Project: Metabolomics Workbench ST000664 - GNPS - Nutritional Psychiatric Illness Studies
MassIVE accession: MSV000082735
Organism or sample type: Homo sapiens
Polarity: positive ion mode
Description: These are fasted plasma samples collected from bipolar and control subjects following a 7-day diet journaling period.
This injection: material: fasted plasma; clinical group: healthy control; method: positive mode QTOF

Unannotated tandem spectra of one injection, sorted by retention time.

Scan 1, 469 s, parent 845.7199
787.6646[10000]
184.0734[1963]
845.7181[1431]
769.6536[125]

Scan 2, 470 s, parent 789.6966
184.0738[10000]
185.0764[3107]
186.0780[1149]
771.6627[495]
787.1283[285]
125.0004[212]

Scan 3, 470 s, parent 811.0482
751.5801[10000]
627.5854[5372]
184.0728[2931]
626.5831[1885]
750.5940[957]
750.5569[597]
807.9907[353]
786.5660[328]
752.5686[315]
752.5462[300]
628.5965[269]

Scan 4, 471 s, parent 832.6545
774.6348[10000]
832.6608[8643]
184.0731[1448]
670.6366[394]
612.6045[330]
630.6156[319]
803.1205[280]
652.6257[211]
691.6068[138]
773.6511[137]
773.4913[118]
691.5751[109]

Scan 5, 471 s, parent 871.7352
813.6808[10000]
184.0740[1790]
871.7349[1322]
795.6718[136]
811.0741[113]

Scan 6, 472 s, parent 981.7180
787.6671[10000]
184.0737[1378]
787.5957[136]

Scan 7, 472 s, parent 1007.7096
813.6840[10000]
1007.7076[2114]
184.0735[1248]

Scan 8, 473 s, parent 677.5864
677.5779[10000]
59.0632[2458]
579.5377[1132]
625.3281[66]
579.5751[64]

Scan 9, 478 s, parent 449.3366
59.0625[10000]
449.3336[6924]
419.3363[5308]
428.8162[3220]
195.0358[2534]
197.0411[2111]
255.1004[1738]
419.8055[956]
354.9294[879]
196.0431[653]
420.3160[638]
413.2540[632]
410.3298[630]
391.0720[615]
60.0637[482]
410.8117[315]
116.9718[168]
59.0839[120]

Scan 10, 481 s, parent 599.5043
564.5093[10000]
59.0630[9931]
342.3126[3892]
313.2752[3103]
339.2939[2583]
314.2870[2487]

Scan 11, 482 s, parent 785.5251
767.6563[10000]
184.0731[9400]
605.6054[3504]
591.4935[2388]
217.0174[1674]
644.6202[1483]
587.5980[1134]
264.2689[1069]
265.2712[696]
604.5954[551]
623.6147[546]
236.2381[471]
750.6127[425]
185.0769[384]
626.6200[362]
575.5785[234]
604.6160[214]
586.5945[205]

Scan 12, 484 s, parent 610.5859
575.5013[10000]
311.2475[4663]
355.0778[3557]
313.2771[3057]
339.2838[2072]
59.0622[1284]
356.0750[849]
593.5088[822]
369.3500[432]
337.2721[413]
281.0580[377]
267.0014[367]
263.2350[365]
415.0384[344]

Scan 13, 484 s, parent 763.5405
195.0358[10000]
184.0739[8522]
185.0766[1556]
617.5052[756]
116.9686[546]

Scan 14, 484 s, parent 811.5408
617.5103[10000]
793.6697[8155]
811.5377[6186]
184.0735[4760]
217.0181[4081]
631.6203[3099]
752.5897[2072]
628.5916[796]
262.2541[779]
630.6145[725]
613.6052[708]
263.2547[616]
649.6359[474]
752.5164[443]
264.2677[435]
265.2713[341]
615.6261[329]
185.0789[228]

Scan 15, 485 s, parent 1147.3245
1147.3201[10000]
551.6332[1169]
371.1017[1127]
445.1196[934]
552.6329[821]
355.0688[818]
429.0864[595]
356.0742[568]
1112.2681[561]
1112.2946[557]
550.6273[519]
430.0909[355]
372.0953[338]
341.0182[337]
850.1542[301]
552.5673[237]
578.1264[231]
504.0967[211]

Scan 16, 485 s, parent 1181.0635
612.5538[10000]
577.5158[7544]
551.5023[6782]
313.2732[2354]
586.5378[2026]
339.2885[2014]
1181.0599[1495]
595.5281[1407]
569.5105[595]
369.3480[146]
610.5544[137]
802.6810[122]

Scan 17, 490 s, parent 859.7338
801.6824[10000]
859.7316[1821]
184.0735[1719]

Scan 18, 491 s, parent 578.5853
578.5821[10000]
560.5734[3368]
266.2855[3204]
312.3260[1165]
284.2979[513]
265.2579[239]
561.5304[151]
239.2387[123]

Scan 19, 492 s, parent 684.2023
684.2003[10000]
429.0889[2395]
341.0174[1567]
355.0704[1136]
221.0841[442]
281.0512[324]
207.0315[219]
266.9988[209]
400.9841[195]
359.0303[139]
295.1050[114]
147.0654[98]
489.0569[93]
415.0338[74]
475.0033[73]
324.9853[71]
73.0482[63]
682.0059[60]

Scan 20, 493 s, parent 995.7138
801.6796[10000]
995.7081[2449]
184.0737[1287]

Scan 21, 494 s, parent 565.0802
371.0541[10000]
195.0362[2230]
329.0070[1050]
565.0803[1042]
310.9955[534]
353.0448[353]
268.9467[283]
116.9672[220]
369.8677[133]

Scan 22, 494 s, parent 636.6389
636.6391[10000]
601.5164[2837]
339.2921[2815]
618.6094[2671]
554.4560[2020]
337.2731[2003]
59.0623[1830]
601.5327[1683]
576.4463[797]
600.6125[678]
263.2328[629]
619.5374[606]
554.4832[469]
264.2684[342]
634.5430[335]
245.2243[260]
599.6064[163]
89.0582[125]

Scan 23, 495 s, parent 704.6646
704.6605[10000]
59.0628[1196]
184.0735[830]
628.6000[634]
185.0775[110]
122.0841[87]
686.5517[83]
646.6234[81]
264.2807[66]
262.2576[59]

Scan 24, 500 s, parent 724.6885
724.6855[10000]
59.0633[1200]
689.6008[867]
427.0132[758]
621.0386[731]
609.5872[724]
195.0377[410]
530.5955[338]

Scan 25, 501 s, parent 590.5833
590.5860[10000]
59.0633[5083]
236.2357[2362]
250.2529[1377]
572.5696[1035]
60.0671[562]
449.0031[472]
560.5648[440]
254.2537[356]
427.0041[307]
371.3681[287]
354.3746[210]
282.2772[187]
573.4090[178]
254.2357[178]
238.2477[172]
530.9951[171]
71.0899[125]

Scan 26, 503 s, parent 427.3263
427.3271[10000]
418.3207[2988]
264.2703[2084]
162.9479[1703]
180.9569[375]
184.0752[351]
222.0176[319]
406.3319[281]
418.8198[232]
217.0173[205]
424.3481[179]
286.6977[177]
382.1757[170]
322.2079[156]
86.0985[154]
295.2134[150]
104.1076[140]
376.3844[135]

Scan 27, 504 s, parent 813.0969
794.6873[10000]
632.6333[4583]
264.2687[3145]
614.6233[1477]
795.6896[1307]
184.0733[644]
633.6383[581]
650.6429[546]
282.2802[337]
602.6238[243]
252.2712[241]
616.6418[189]
619.5187[173]
265.2755[171]
615.6271[163]
368.3893[153]

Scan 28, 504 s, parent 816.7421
184.0737[10000]
185.0768[3197]
798.6888[1379]
814.0737[673]
758.5695[590]
125.0004[459]
86.0985[160]

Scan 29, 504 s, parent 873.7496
815.6995[10000]
184.0740[1702]
873.7487[1674]

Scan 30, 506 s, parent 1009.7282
815.6964[10000]
1009.7249[2355]
184.0734[1254]
413.2677[216]
797.6838[106]

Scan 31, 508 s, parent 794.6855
794.6810[10000]
195.0354[2092]
264.2680[1385]
196.0385[974]
614.6212[591]
184.0727[506]
197.0401[274]
616.6262[176]
632.6286[166]
116.9680[153]
759.4451[141]
282.2764[136]
759.6432[120]
734.4725[101]
792.1208[100]
252.2734[87]
602.6345[87]
368.3903[82]

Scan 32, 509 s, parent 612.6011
577.5143[10000]
313.2729[4761]
339.2910[4392]
612.6062[2419]
264.2708[1163]
595.5286[1074]
594.6033[1063]
265.2542[318]
239.2332[298]
579.5621[195]
356.3683[153]
257.2496[130]
247.2394[127]

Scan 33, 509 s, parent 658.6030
658.6021[10000]
59.0632[2239]
579.5319[1964]
580.5387[1500]
623.5313[1146]
311.0487[487]
60.0658[443]
62.0618[409]
580.5196[405]
459.2861[374]
593.3873[354]
385.2604[342]
313.2846[309]
641.4133[221]
623.5706[218]
580.5020[210]
267.2686[190]
313.2661[180]

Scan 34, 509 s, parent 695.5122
695.5111[10000]
635.4899[3801]
580.5364[2527]
323.2263[1653]
295.1949[1092]
341.2361[392]
379.2509[285]
313.2065[276]
351.2198[208]
397.2622[197]
369.2327[143]
653.4959[118]
579.5085[106]
575.4548[93]
693.3033[88]
579.4503[72]
341.3179[72]
593.4744[69]

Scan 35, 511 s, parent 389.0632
195.0367[10000]
116.9691[2761]
371.0553[1848]
389.0646[630]
134.9790[398]
152.9899[211]
329.0088[110]

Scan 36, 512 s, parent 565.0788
371.0550[10000]
195.0365[2751]
329.0082[1249]
565.0773[768]
310.9947[447]
268.9486[311]
116.9691[264]
353.0432[241]
295.0031[150]
550.6294[118]

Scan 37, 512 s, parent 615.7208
580.5361[10000]
342.3098[1625]
314.2783[1361]
313.2749[1327]
341.3063[1238]
598.5481[497]
579.5344[382]
578.6776[208]
239.2377[112]

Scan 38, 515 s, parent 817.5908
184.0733[10000]
195.0361[6632]
185.0760[1683]
759.5699[639]
186.0780[568]
116.9679[361]
799.6887[352]
815.0726[238]

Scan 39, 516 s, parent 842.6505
195.0363[10000]
184.0733[4121]
784.5827[1936]
630.6129[650]
185.0778[545]
648.5566[535]
116.9678[502]
824.6996[357]
662.6262[267]
217.0207[220]
648.6279[196]

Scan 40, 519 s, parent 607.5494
607.5536[10000]
589.6076[1971]
267.2881[837]
266.2839[789]
341.3581[420]
340.3557[327]
284.2951[148]
413.2630[93]
285.3005[90]
217.0160[77]
59.0635[56]

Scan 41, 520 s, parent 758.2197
758.2194[10000]
281.0510[1353]
503.1080[1190]
429.0886[793]
184.0738[775]
341.0180[638]
355.0696[522]
415.0375[471]
221.0848[345]
326.9683[179]
299.0617[159]
266.9998[139]
147.0651[136]
207.0287[104]
295.1060[94]
359.0269[91]
741.1849[76]
475.0049[63]

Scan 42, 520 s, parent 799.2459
411.0461[10000]
217.0182[5391]
799.2449[4856]
605.0737[3064]
587.0573[672]
59.0633[479]
184.0730[342]
781.0751[320]
393.0392[254]

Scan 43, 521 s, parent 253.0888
195.0365[10000]
116.9688[6924]
59.0634[4761]
253.0886[1310]
134.9793[581]
114.9528[266]
152.9897[249]
88.9380[247]

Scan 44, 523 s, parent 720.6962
720.6971[10000]
579.5383[1030]
59.0633[975]
644.6367[414]
184.0720[145]
635.5518[121]
718.3184[72]
703.5184[71]
703.4783[57]
605.5322[53]
264.2688[52]

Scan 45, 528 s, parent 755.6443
755.6456[10000]
695.5100[1865]
59.0636[919]
635.4907[538]
658.5159[216]
640.5817[213]
323.2259[202]
640.5960[170]
482.3667[148]
184.0737[114]
467.3784[109]
737.4237[91]
635.5126[85]
580.5165[81]
575.4914[81]
454.3670[72]
453.3267[72]
95.0894[66]

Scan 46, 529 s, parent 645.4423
645.4385[10000]
610.5727[6294]
343.3120[2917]
342.3090[2255]
344.3144[1283]
341.3040[822]
609.5666[747]
608.5710[404]
628.5806[378]
609.5984[175]
589.3880[140]
253.0887[127]
608.6093[103]
269.2774[87]
383.2089[70]

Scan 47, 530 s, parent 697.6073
697.6048[10000]
370.3510[3611]
369.3517[2416]
59.0631[1780]
582.5480[1015]
647.5603[622]
680.5637[503]
294.2124[308]
293.2095[281]
311.2087[207]
161.1310[198]
163.1449[160]
233.2221[143]
647.5404[139]
175.1494[124]
369.3844[120]
312.2167[110]
288.2825[106]

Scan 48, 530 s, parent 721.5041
721.5004[10000]
580.5302[1697]
648.5399[1373]
59.0631[1153]
648.5147[654]
648.5830[523]
195.0326[502]
370.3787[395]
645.6085[392]
527.2977[354]
184.0717[348]
451.2061[327]
647.5859[131]

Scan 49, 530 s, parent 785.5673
184.0734[10000]
725.5519[7948]
726.5091[4269]
665.5280[3349]
725.5216[3200]
359.3149[1769]
663.5286[1734]
323.2214[1673]
647.5572[1533]
724.5412[1477]
324.2287[1462]
341.3029[1380]
427.2497[1321]
723.4802[1278]
750.6281[814]
664.5353[795]
325.2237[750]
185.0800[639]

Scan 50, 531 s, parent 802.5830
427.2491[10000]
359.3141[6460]
341.3046[5444]
483.3836[2140]
184.0730[1899]
802.5812[1761]
267.2685[931]
785.5560[773]
767.5366[623]
785.5794[336]
185.0771[295]
784.6577[196]
493.4412[184]
247.0570[171]
179.0003[170]
285.2735[148]
785.6198[143]
571.4862[137]

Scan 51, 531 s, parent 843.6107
843.5996[10000]
184.0733[5476]
649.5607[2482]
217.0175[1731]
648.5629[820]
218.0197[491]
59.0625[478]
723.5319[466]
785.5801[331]
825.7179[263]
663.5110[179]
783.5732[165]

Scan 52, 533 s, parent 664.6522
646.6492[10000]
664.6581[9530]
628.6227[1385]
298.3109[828]
262.2527[511]
263.2617[458]
629.5324[438]
280.2983[406]
647.5425[395]
647.4814[345]
496.2722[302]
608.3906[287]
251.2525[277]
552.3331[273]
323.2323[244]
366.3744[241]
284.2997[163]
316.3247[155]

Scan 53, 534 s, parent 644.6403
609.5698[10000]
342.3092[2734]
343.3121[1895]
341.3059[1455]
607.5667[583]
608.5693[534]
627.5817[403]
268.2718[101]

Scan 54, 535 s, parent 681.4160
664.4655[10000]
608.3902[8037]
663.6483[6094]
664.4373[5542]
496.2638[5059]
646.5751[3127]
633.6373[2859]
552.3260[1779]
381.3316[1478]
371.0637[1458]
552.3443[1080]
664.4876[975]
264.2654[923]
252.2790[901]
495.2537[842]
59.0617[582]
427.0019[391]

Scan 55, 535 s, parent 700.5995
607.5646[10000]
665.6057[5713]
341.3052[2423]
325.3080[1813]
609.5726[614]
683.5795[337]
399.3452[331]
625.5754[299]
683.6385[289]
683.6011[265]
76.0403[252]
369.3492[248]
580.5521[200]
385.3272[145]
682.6460[144]
664.5258[142]
282.2803[124]
399.3646[110]

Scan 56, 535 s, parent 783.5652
723.5425[10000]
663.5220[2988]
783.5720[2313]
323.2246[1470]
724.5471[732]
184.0734[362]
664.5322[282]
341.2361[244]
379.2513[214]
397.2512[158]
607.4909[111]

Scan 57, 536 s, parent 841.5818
647.5569[10000]
841.5863[7695]
217.0181[5327]
783.5852[231]
184.0747[198]

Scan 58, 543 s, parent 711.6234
711.6219[10000]
59.0629[2272]
607.5654[430]
632.6333[213]
341.3091[207]
653.6673[143]
695.3425[94]
635.6410[82]
709.3322[68]
635.6694[64]
650.6178[62]
60.0677[60]
709.4211[54]
653.6385[52]
634.6362[51]

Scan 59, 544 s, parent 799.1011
411.0457[10000]
217.0177[6118]
605.0725[3010]
799.0998[2070]
587.0596[696]
393.0351[262]
781.0781[155]

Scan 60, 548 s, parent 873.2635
873.2626[10000]
184.0719[745]
59.0630[632]
815.6733[326]
815.7031[90]
821.6519[74]
665.0065[66]
195.0362[60]
185.0786[50]

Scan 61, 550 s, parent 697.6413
697.6390[10000]
582.5449[2134]
59.0637[1616]
679.6879[1327]
580.5398[743]
662.6209[516]
339.2906[492]
342.3089[442]
264.2679[435]
341.3076[389]
369.3582[366]
680.4056[362]
340.2977[346]
680.6077[335]
370.3584[312]
341.3311[237]
679.6470[228]
680.5631[201]

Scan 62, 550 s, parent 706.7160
706.7140[10000]
369.3506[5503]
647.5579[1895]
648.5534[1357]
671.5907[1147]
407.3549[1028]
689.5984[1008]
59.0628[979]
688.6489[884]
184.0749[765]
671.5667[751]
688.5892[576]
367.3305[571]
647.5334[479]
591.5742[476]
385.3495[446]
591.5438[381]
629.5126[374]

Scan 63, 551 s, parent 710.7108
710.7112[10000]
493.4257[3032]
521.4556[1664]
439.3808[1307]
411.3481[1173]
59.0631[1124]
465.3946[856]
467.4073[356]
437.3658[232]
652.6562[185]
549.4974[117]
634.6354[107]
549.4771[93]
708.4348[91]
693.6059[90]
495.4368[82]
634.6669[72]
410.0378[69]

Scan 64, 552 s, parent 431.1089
237.0833[10000]
195.0372[6143]
116.9688[1600]
431.1126[959]
134.9789[359]
177.0291[168]
152.9895[103]

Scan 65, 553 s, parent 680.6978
680.6935[10000]
663.4537[9299]
607.3898[3055]
551.3306[2682]
662.6702[2413]
369.3521[1908]
495.2665[1859]
59.0631[1382]
360.3481[566]
621.0500[478]

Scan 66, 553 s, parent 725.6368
725.6360[10000]
59.0637[1908]
100.1134[85]
666.4661[82]
649.6631[79]
542.4871[75]

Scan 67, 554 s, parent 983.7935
983.7999[10000]
429.3726[9756]
445.3673[5259]
430.3804[715]
789.6010[624]
503.4074[326]
503.4258[321]
923.5323[303]
485.4241[247]
965.7814[232]
403.3561[225]
411.3684[219]
361.2825[197]
59.0629[195]
923.6744[151]
907.7886[150]
165.0883[149]
879.6537[148]

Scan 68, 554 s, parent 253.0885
195.0373[10000]
116.9685[7788]
59.0634[4507]
134.9786[673]
152.9884[307]
114.9520[300]
88.9377[252]

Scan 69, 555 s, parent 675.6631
640.6257[10000]
360.3517[4719]
675.6555[870]
658.6357[314]

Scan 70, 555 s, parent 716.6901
716.6896[10000]
59.0633[3088]
681.5851[86]
647.5809[56]

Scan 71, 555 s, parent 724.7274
724.7219[10000]
59.0631[1974]
664.6466[627]
707.5065[512]
407.3701[424]
100.1123[381]
707.6442[353]
425.3314[182]
665.6512[171]
666.6931[171]
664.5302[171]
189.1702[137]
425.3678[137]
60.0714[129]
666.6694[114]
161.1368[112]
227.1712[100]
507.4235[100]

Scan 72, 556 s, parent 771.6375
771.6363[10000]
711.5533[2079]
689.5739[1884]
706.4670[1429]
640.6168[908]
352.2148[865]
689.5939[807]
184.0716[799]
59.0624[683]
577.5717[677]
114.0897[547]
431.2783[532]
711.5908[410]
674.4887[399]
640.6500[389]
611.8876[380]
610.8745[380]
342.3118[379]

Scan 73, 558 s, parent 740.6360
740.6364[10000]
681.6164[2578]
722.6942[1400]
680.6130[1213]
682.6288[1025]
680.6472[699]
467.3695[507]
88.0784[305]
59.0625[214]
738.1972[212]
133.0913[210]
723.4147[140]
704.6828[138]
155.1048[130]
439.3700[109]
360.3331[99]
722.5818[70]
722.6159[70]

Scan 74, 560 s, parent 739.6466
739.6498[10000]
59.0627[1213]
680.6134[1190]
681.6272[493]
681.6511[223]
704.6012[210]
680.6601[195]
442.3890[111]
441.3976[111]
438.3830[74]
492.4021[58]
464.3789[57]
439.3749[55]
